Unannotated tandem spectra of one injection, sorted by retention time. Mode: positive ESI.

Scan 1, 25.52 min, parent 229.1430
mz <- c(54.925, 57.042, 67.066, 69.003, 73.032, 81.083, 83.026, 88.107, 95.098, 97.037, 100.084, 105.080, 108.050, 109.108, 114.095, 115.098, 123.143, 147.080, 150.960, 154.959, 159.096, 173.078)
intensity <- c(16, 8, 8, 25, 5, 5, 7, 13, 9, 4, 100, 8, 16, 6, 14, 10, 6, 7, 12, 5, 5, 5)

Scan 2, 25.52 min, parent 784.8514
mz <- c(183.914, 496.426)
intensity <- c(100, 7)

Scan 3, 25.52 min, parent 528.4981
mz <- c(81.025, 83.054, 85.031, 86.057, 102.098, 104.111, 123.157, 124.908, 162.895, 181.012, 184.083, 262.203, 345.266, 457.540, 469.333, 472.192, 510.343, 511.361)
intensity <- c(8, 7, 20, 84, 97, 53, 8, 20, 20, 21, 100, 6, 5, 4, 48, 10, 21, 4)

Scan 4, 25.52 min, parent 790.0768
mz <- c(86.039, 108.998, 147.010, 162.984, 184.067, 184.807, 288.849, 314.165, 389.038, 415.211, 439.910, 458.684, 459.072, 476.778, 484.740, 491.391, 494.976, 533.696, 566.756, 570.598, 591.536, 592.401, 592.708, 601.445, 610.023, 623.509, 650.593, 716.696, 732.343, 732.757, 747.575, 775.662)
intensity <- c(27, 7, 21, 9, 100, 12, 5, 4, 5, 5, 7, 4, 4, 5, 5, 7, 11, 4, 7, 12, 4, 5, 4, 8, 4, 35, 5, 7, 29, 21, 15, 9)

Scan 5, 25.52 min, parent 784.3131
mz <- c(87.120, 88.025, 126.100, 183.991, 496.408)
intensity <- c(25, 22, 13, 100, 6)

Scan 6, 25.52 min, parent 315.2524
mz <- c(54.900, 56.967, 58.010, 71.028, 80.981, 83.950, 91.015, 93.093, 97.080, 102.106, 106.096, 108.996, 110.968, 121.066, 122.067, 139.049, 140.062, 149.060, 150.030, 155.201, 158.994, 159.983, 176.136, 185.081, 186.071, 203.116, 204.038, 215.973, 226.819, 227.173, 253.260, 257.079, 259.988, 260.306, 263.148, 299.186)
intensity <- c(21, 27, 10, 9, 19, 8, 22, 7, 17, 49, 9, 6, 8, 11, 22, 21, 17, 12, 8, 6, 20, 6, 19, 6, 10, 26, 18, 100, 8, 18, 9, 11, 7, 6, 13, 6)

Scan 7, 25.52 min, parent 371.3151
mz <- c(57.027, 69.004, 71.053, 72.995, 74.921, 81.047, 82.988, 91.022, 92.094, 92.994, 102.046, 111.070, 111.965, 129.026, 130.060, 148.082, 149.106, 151.063, 167.048, 169.002, 170.007, 173.018, 187.046, 270.816, 284.946, 285.295, 285.757, 286.978, 301.060, 303.107, 316.936, 338.166, 355.073, 356.762, 357.175, 359.748)
intensity <- c(20, 7, 21, 74, 18, 10, 8, 94, 9, 19, 12, 32, 9, 22, 9, 11, 15, 14, 8, 15, 7, 12, 8, 9, 20, 12, 8, 100, 9, 29, 13, 10, 54, 12, 43, 12)

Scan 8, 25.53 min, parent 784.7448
mz <- c(87.914, 183.935)
intensity <- c(15, 100)

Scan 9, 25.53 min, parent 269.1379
mz <- c(42.937, 54.962, 56.036, 57.001, 69.015, 69.954, 71.069, 81.074, 83.031, 85.015, 86.063, 95.047, 98.941, 99.892, 102.059, 103.116, 109.041, 133.110, 135.936, 154.052, 158.129, 171.965, 186.133, 197.141, 199.986, 210.096, 214.092, 228.112, 252.036, 253.219)
intensity <- c(4, 41, 6, 51, 8, 4, 37, 6, 10, 12, 5, 5, 100, 44, 6, 5, 6, 4, 5, 5, 29, 6, 4, 6, 4, 6, 6, 9, 8, 4)

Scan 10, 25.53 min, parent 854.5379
mz <- c(86.060, 125.006, 146.967, 184.072, 184.971, 268.035, 284.037, 285.006, 372.251, 372.842, 502.350, 570.447, 571.669, 572.059, 577.681, 649.615, 671.573, 795.506)
intensity <- c(16, 6, 9, 100, 4, 18, 23, 7, 4, 4, 4, 6, 18, 5, 18, 6, 45, 7)

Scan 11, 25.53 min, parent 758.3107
mz <- c(87.943, 183.929, 496.389)
intensity <- c(12, 100, 5)

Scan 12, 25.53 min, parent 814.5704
mz <- c(86.047, 146.944, 184.029, 185.024, 186.034, 187.066, 631.515, 755.580)
intensity <- c(15, 20, 100, 34, 27, 6, 29, 49)

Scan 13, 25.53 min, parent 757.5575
mz <- c(184.110, 185.045, 186.077, 314.340, 315.352)
intensity <- c(100, 20, 10, 5, 9)

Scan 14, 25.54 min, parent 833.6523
mz <- c(86.114, 147.015, 184.102, 185.060, 628.622, 649.563, 650.578, 774.564)
intensity <- c(22, 31, 100, 8, 18, 11, 86, 32)

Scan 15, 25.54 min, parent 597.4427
mz <- c(485.370, 541.482)
intensity <- c(69, 100)

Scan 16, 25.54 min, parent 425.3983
mz <- c(57.025, 58.936, 67.031, 68.984, 70.977, 78.925, 81.022, 83.027, 85.099, 95.052, 99.069, 105.104, 109.019, 113.022, 127.091, 131.013, 141.042, 148.967, 150.899, 155.085, 155.967, 173.108, 203.051, 217.161, 271.272, 287.310, 353.156, 355.348, 356.033, 357.149, 369.284, 369.976, 381.453, 383.813, 407.320, 425.392)
intensity <- c(36, 10, 69, 13, 33, 4, 32, 4, 64, 40, 26, 4, 7, 49, 4, 8, 4, 5, 3, 39, 4, 4, 4, 4, 5, 3, 8, 8, 4, 4, 15, 8, 4, 5, 7, 100)

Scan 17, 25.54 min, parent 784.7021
mz <- c(86.919, 88.112, 126.117, 183.961, 496.414)
intensity <- c(28, 21, 12, 100, 4)

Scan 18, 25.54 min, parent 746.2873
mz <- c(79.013, 81.000, 91.038, 93.060, 95.087, 105.077, 131.131, 147.012, 184.086, 185.067, 186.064, 266.274, 279.242, 286.276, 287.233, 288.264, 364.267, 385.306, 602.619, 624.565)
intensity <- c(5, 5, 6, 7, 7, 5, 4, 13, 99, 24, 9, 9, 5, 6, 19, 17, 27, 100, 4, 18)

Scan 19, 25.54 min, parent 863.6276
mz <- c(80.974, 85.052, 86.072, 95.067, 109.058, 124.935, 126.000, 184.090, 185.050, 185.997, 245.109, 264.243, 265.323, 287.997, 288.922, 341.326, 479.546, 503.197, 521.479, 521.802, 595.851, 603.627, 604.029, 845.483)
intensity <- c(7, 4, 10, 9, 6, 7, 5, 71, 14, 12, 6, 44, 23, 4, 5, 7, 8, 7, 8, 8, 4, 100, 7, 5)

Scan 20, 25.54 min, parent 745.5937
mz <- c(184.038, 185.059, 186.054, 621.552)
intensity <- c(100, 26, 6, 13)

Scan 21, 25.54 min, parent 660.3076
mz <- c(73.971, 183.989, 314.323, 315.370, 316.355, 316.770, 408.937, 453.900, 495.654, 510.924, 538.068, 550.304, 605.500, 606.404, 606.957)
intensity <- c(4, 6, 13, 79, 100, 4, 7, 8, 5, 4, 8, 23, 14, 99, 5)

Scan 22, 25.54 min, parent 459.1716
mz <- c(73.025, 90.997, 123.080, 137.113, 149.075, 149.810, 150.984, 159.046, 167.005, 168.979, 221.101, 222.045, 222.971, 224.991, 225.799, 226.140, 227.059, 229.061, 239.159, 240.103, 241.104, 282.933, 294.897, 295.276, 297.070, 298.887, 299.298, 300.142, 301.066, 355.233, 357.152, 383.097, 384.128, 405.222, 443.119, 443.689)
intensity <- c(27, 25, 22, 11, 72, 29, 64, 36, 66, 29, 43, 17, 33, 100, 16, 22, 81, 29, 64, 30, 51, 40, 14, 19, 30, 17, 35, 12, 61, 13, 13, 14, 46, 14, 20, 19)

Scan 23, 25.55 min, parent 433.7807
mz <- c(57.052, 59.922, 69.083, 81.067, 83.031, 84.065, 85.012, 96.964, 98.982, 102.057, 123.119, 142.958, 145.006, 160.118, 165.160, 165.998, 171.113, 184.227, 193.149, 202.155, 211.079, 216.217, 227.152, 239.027, 263.257, 284.127, 285.005, 291.317, 305.792, 334.793, 335.269, 369.774, 379.150, 384.722, 385.222, 412.203)
intensity <- c(10, 10, 10, 29, 26, 19, 22, 10, 100, 31, 95, 42, 34, 15, 24, 22, 18, 25, 16, 77, 12, 47, 10, 11, 16, 30, 36, 10, 21, 39, 15, 12, 18, 17, 16, 20)

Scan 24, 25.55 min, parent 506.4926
mz <- c(104.102, 250.227, 264.305, 268.302)
intensity <- c(5, 100, 5, 17)

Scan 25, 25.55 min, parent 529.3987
mz <- c(86.057, 104.142, 184.071, 473.323, 511.470)
intensity <- c(6, 60, 100, 7, 13)

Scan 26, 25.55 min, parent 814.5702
mz <- c(146.972, 184.041, 611.563, 633.567, 757.559)
intensity <- c(11, 100, 8, 33, 49)

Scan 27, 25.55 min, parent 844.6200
mz <- c(86.063, 184.037, 264.298, 661.627)
intensity <- c(8, 100, 11, 10)

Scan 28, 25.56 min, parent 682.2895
mz <- c(133.112, 137.083, 224.982, 226.102, 239.139, 256.267, 264.257, 264.727, 270.144, 282.191, 299.017, 345.345, 377.127, 414.237, 426.250, 475.998, 520.533, 558.552, 569.427, 611.447, 626.388, 676.521)
intensity <- c(6, 5, 6, 6, 5, 6, 100, 5, 4, 6, 6, 5, 4, 4, 5, 5, 7, 6, 8, 7, 4, 5)

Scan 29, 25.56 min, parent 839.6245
mz <- c(86.017, 184.148, 185.087, 186.077)
intensity <- c(8, 100, 37, 23)

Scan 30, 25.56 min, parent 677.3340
mz <- c(184.086, 315.137, 316.371, 386.798, 428.979, 455.231, 511.278, 512.936, 567.300, 623.434, 661.529, 662.365)
intensity <- c(12, 8, 10, 4, 5, 5, 19, 5, 35, 45, 4, 100)

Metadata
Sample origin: Homo sapiens
Instrument: Orbitrap Eclipse
Preparation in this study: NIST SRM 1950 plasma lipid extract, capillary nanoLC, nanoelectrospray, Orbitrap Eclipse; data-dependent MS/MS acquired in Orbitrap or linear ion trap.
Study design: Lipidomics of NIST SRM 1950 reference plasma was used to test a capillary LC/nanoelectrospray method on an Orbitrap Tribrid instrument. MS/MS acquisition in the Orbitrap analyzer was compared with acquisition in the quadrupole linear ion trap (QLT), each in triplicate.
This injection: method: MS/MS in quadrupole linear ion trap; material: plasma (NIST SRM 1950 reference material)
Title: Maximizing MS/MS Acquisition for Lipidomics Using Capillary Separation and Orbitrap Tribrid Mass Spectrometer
